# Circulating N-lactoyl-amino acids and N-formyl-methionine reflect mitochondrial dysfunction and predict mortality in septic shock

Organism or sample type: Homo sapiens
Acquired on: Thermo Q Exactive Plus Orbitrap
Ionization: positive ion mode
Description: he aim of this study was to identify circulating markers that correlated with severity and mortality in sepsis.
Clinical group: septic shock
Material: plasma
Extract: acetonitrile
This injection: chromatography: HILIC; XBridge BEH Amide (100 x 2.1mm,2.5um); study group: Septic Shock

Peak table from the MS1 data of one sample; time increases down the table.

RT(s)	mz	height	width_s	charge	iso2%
108	412.305	5.2e4	5	-	-
108	398.183	4.9e4	10	-	-
109	463.163	2.1e5	8	-	-
109	522.286	1.9e5	19	1	-
109	218.092	1.9e5	14	-	-
109	872.769	1.6e5	20	-	-
109	372.120	1.2e5	13	-	-
109	97.040	8.9e4	96	-	-
109	144.982	7.6e4	88	-	-
109	465.161	7.5e4	6	-	-
109	389.146	7.0e4	13	-	-
109	287.139	6.6e4	20	-	-
109	879.701	4.3e4	33	-	-
110	483.296	5.0e5	10	-	-
110	256.096	2.0e5	10	-	-
110	144.102	1.9e5	11	-	-
110	355.081	1.9e5	13	-	-
110	960.343	1.4e5	15	-	-
110	146.060	1.4e5	15	-	-
110	102.055	1.1e5	15	-	-
110	674.530	8.4e4	6	-	-
110	395.194	8.4e4	17	-	-
110	337.142	8.2e4	48	-	-
110	647.511	6.8e4	6	-	-
110	169.097	6.0e4	10	-	-
110	205.086	5.8e4	88	-	-
110	538.259	4.5e4	12	-	-
111	192.159	1.7e5	13	-	-
111	204.087	1.5e5	19	-	-
111	848.769	1.3e5	38	1	-
111	330.246	9.8e4	10	-	-
111	149.071	9.5e4	13	-	-
111	427.167	9.5e4	16	-	-
111	186.076	7.6e4	18	-	-
111	150.055	6.0e4	17	-	-
111	145.076	5.4e4	18	-	-
111	138.091	5.2e4	11	-	-
111	388.305	5.1e4	5	-	-
111	333.075	4.5e4	10	-	-
111	427.147	4.4e4	7	-	-
111	198.033	4.4e4	11	-	-
111	84.081	4.2e4	12	-	-
113	370.295	2.1e5	12	1	-
113	425.151	1.1e5	24	-	-
113	115.087	8.6e4	32	-	-
113	902.814	7.4e4	41	-	-
113	227.059	7.1e4	12	-	-
113	587.286	6.3e4	29	-	-
113	924.383	4.5e4	8	-	-
113	140.082	4.1e4	7	-	-
114	762.232	3.1e5	11	1	15
114	126.012	2.8e5	11	-	-
114	578.224	2.3e5	37	1	-
114	568.339	2.0e5	29	-	-
114	135.092	1.6e5	11	-	-
114	246.068	1.0e5	12	-	-
114	518.130	7.4e4	25	-	-
114	377.099	4.7e4	8	-	-
114	155.106	4.4e4	6	-	-
114	183.113	4.4e4	13	-	-
114	124.039	4.3e4	42	-	-
114	133.797	4.2e4	20	-	-
114	328.231	3.5e4	6	-	-
115	143.077	1.6e5	10	-	-
115	267.052	7.0e4	11	-	-
115	356.279	5.9e4	25	-	-
115	172.097	4.8e4	23	-	-
115	190.089	4.5e4	6	-	-
115	562.207	3.8e4	22	-	-
116	207.059	8.7e5	16	1	-
116	692.249	1.8e5	12	1	-
116	168.065	8.0e4	23	-	-
116	901.803	6.9e4	36	-	-
116	303.218	6.5e4	24	-	-
116	518.202	5.8e4	8	-	-
116	223.053	5.3e4	14	-	-
116	129.138	3.8e4	5	-	-
117	239.149	5.8e5	13	1	-
117	556.126	5.4e5	28	1	15
117	283.175	4.0e5	16	1	-
117	132.044	3.0e5	24	-	-
117	139.087	2.2e5	20	-	-
117	158.060	1.9e5	14	-	-
117	178.089	1.1e5	12	-	-
117	225.069	8.1e4	18	-	-
117	640.218	6.8e4	8	-	-
117	245.194	5.6e4	19	-	-
117	138.066	3.6e4	74	-	-
117	167.106	3.4e4	12	-	-
117	89.071	3.3e4	8	-	-
118	300.201	7.9e5	16	1	-
118	195.123	5.4e5	13	-	-
118	432.280	5.2e5	19	1	-
118	476.306	1.9e5	19	1	-
118	327.201	1.8e5	17	-	-
118	142.086	1.1e5	16	-	-
118	166.086	8.8e4	34	-	-
118	157.076	7.7e4	19	-	-
118	124.076	7.6e4	29	-	-
118	165.066	7.3e4	7	-	-
